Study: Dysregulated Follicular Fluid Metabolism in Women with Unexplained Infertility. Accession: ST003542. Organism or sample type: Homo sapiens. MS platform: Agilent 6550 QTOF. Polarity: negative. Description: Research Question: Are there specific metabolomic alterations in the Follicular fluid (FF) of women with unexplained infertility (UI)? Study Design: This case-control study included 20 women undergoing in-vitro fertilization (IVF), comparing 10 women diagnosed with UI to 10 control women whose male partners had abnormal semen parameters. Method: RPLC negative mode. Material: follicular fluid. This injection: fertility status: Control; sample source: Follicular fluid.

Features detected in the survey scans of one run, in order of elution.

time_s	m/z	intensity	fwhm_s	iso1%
288	291.025	1.5e3	23	-
288	204.986	1.2e3	9	-
288	217.845	1.2e3	72	-
288	303.943	1.0e3	23	-
288	150.857	9.3e2	61	-
288	186.995	8.8e2	50	-
288	419.948	8.5e2	12	-
288	162.995	8.1e2	119	-
288	366.995	8.0e2	25	-
288	368.983	8.0e2	22	-
288	190.990	7.7e2	29	-
288	411.230	7.3e2	21	-
288	266.793	6.8e2	14	-
289	443.117	1.0e3	33	-
289	152.878	9.9e2	65	-
289	302.982	9.8e2	41	-
289	296.987	8.7e2	50	-
289	249.106	8.1e2	28	-
289	297.033	6.5e2	6	-
289	399.000	5.8e2	20	-
290	353.037	5.7e3	39	22
290	170.828	1.1e3	114	-
290	278.982	1.0e3	26	-
290	271.149	8.7e2	18	-
290	233.857	7.2e2	30	-
290	360.232	6.1e2	5	-
290	359.989	4.8e2	25	-
290	176.992	4.6e2	13	-
292	339.157	5.5e3	11	-
292	410.993	1.2e3	46	-
292	375.021	1.1e3	29	-
292	183.134	9.4e2	30	-
292	284.989	9.2e2	7	-
292	207.097	9.0e2	62	-
292	260.991	7.1e2	56	-
292	258.985	6.5e2	18	-
292	452.996	5.3e2	17	-
292	160.914	4.9e2	18	-
295	128.887	2.5e3	233	-
295	517.235	1.9e3	34	-
